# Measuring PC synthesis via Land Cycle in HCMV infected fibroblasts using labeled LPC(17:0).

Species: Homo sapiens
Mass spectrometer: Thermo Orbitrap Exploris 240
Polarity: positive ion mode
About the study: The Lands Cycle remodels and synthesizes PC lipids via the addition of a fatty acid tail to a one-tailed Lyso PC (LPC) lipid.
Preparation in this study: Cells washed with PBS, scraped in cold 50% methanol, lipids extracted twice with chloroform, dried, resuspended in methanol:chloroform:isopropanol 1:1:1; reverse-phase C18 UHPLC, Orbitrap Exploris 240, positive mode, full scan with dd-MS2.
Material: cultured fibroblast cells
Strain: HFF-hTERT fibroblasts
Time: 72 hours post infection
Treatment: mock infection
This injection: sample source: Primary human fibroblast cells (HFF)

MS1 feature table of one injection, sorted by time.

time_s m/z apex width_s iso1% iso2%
425 719.6284 1.9e5 8 - -
425 279.0932 1.7e5 7 - -
426 599.5029 6.6e5 3 - -
426 554.5139 6.0e5 3 - -
426 972.7329 5.2e5 4 - -
426 772.5747 4.2e5 10 - -
426 809.5769 3.7e5 11 - -
426 808.4854 3.4e5 6 - -
426 662.4997 3.1e5 11 - -
426 795.5718 6.5e5 16 52 -
426 760.4849 4.3e5 6 - -
426 762.5996 3.9e5 13 - -
426 1020.6736 3.6e5 5 - -
426 1465.1029 3.3e5 5 - -
426 735.5145 2.9e5 6 - -
426 800.5789 2.8e5 5 - -
426 377.2151 2.4e5 42 - -
427 524.5033 5.9e5 3 - -
427 829.5534 4.5e5 12 - -
427 892.5979 4.3e5 7 - -
427 766.4744 3.9e5 4 - -
427 903.5939 3.6e5 4 72 -
427 777.5621 1.6e5 3 - -
428 925.5755 5.7e5 3 43 -
428 794.5892 5.1e5 4 52 -
428 755.0359 3.4e5 9 - -
429 814.6025 2.6e5 6 - -
429 816.5053 2.4e5 11 - -
429 743.6052 1.8e5 7 - -
429 592.4628 1.7e5 6 - -
430 812.4932 3.6e5 15 - -
430 394.3468 3.3e5 11 - -
430 702.5429 2.5e5 18 - -
430 866.6249 1.7e5 6 - -
430 279.1590 1.3e5 7 - -
430 839.5116 6.2e5 8 - -
430 834.5011 3.8e5 3 - -
430 1357.8330 3.1e5 4 119 -
430 710.5114 2.7e5 6 - -
430 861.5432 1.6e5 9 - -
431 209.1172 6.3e5 48 - -
431 423.2141 3.6e5 15 - -
431 768.0444 2.9e5 5 - -
431 1335.8503 2.4e5 3 - -
432 478.3160 5.4e5 11 34 -
432 856.5042 2.7e5 10 - -
432 788.6149 2.3e5 11 - -
432 450.3578 2.1e5 11 - -
433 750.5333 6.3e5 6 - -
433 714.5422 5.8e5 12 52 -
433 962.6763 4.7e5 5 - -
433 540.5348 3.8e5 6 - -
433 872.5375 3.5e5 8 - -
433 1579.0757 3.3e5 6 - -
433 860.5392 3.1e5 23 - -
433 705.5623 2.0e5 6 - -
433 299.0615 1.8e5 5 - -
434 726.5040 6.3e5 6 - -
434 625.5182 4.2e5 5 - -
434 781.0518 3.6e5 10 - -
434 535.3966 3.0e5 12 42 -
434 520.3631 2.9e5 11 - -
434 419.3156 1.3e5 4 - -
435 698.5112 6.0e5 4 - -
435 854.5656 5.2e5 8 45 -
435 842.6253 4.4e5 11 65 -
435 728.6027 2.9e5 3 - -
435 466.2587 2.9e5 6 - -
435 634.5402 2.0e5 6 - -
435 721.6116 2.0e5 4 - -
435 400.1811 1.5e5 6 - -
435 696.4932 5.3e5 6 - -
435 750.5834 3.0e5 6 - -
435 798.5241 2.0e5 10 - -
436 1072.3065 5.4e5 3 - -
436 1074.3055 4.0e5 2 - -
436 790.5252 3.1e5 8 - -
436 698.2545 2.9e5 14 - -
436 741.5876 1.9e5 5 - -
437 1106.7550 6.1e5 6 88 -
437 720.6088 5.9e5 7 - -
437 862.5553 3.7e5 10 - -
437 359.2045 3.2e5 16 - -
437 805.6133 3.2e5 9 - -
437 891.6778 3.0e5 10 - -
437 807.5365 2.0e5 6 - -
437 869.6449 1.5e5 7 - -
438 736.5267 5.7e5 10 - -
438 734.6145 4.6e5 5 - -
438 572.4880 3.6e5 6 - -
438 442.2281 1.9e5 5 - -
439 778.5361 6.0e5 6 59 -
439 752.5186 5.9e5 6 48 -
439 804.6101 3.8e5 11 - -
439 770.5555 2.3e5 7 - -
439 774.5010 2.0e5 3 - -
439 1103.8664 6.4e5 4 66 -
439 541.4461 4.0e5 10 - -
439 814.5331 3.6e5 5 - -
439 714.5035 2.9e5 3 - -
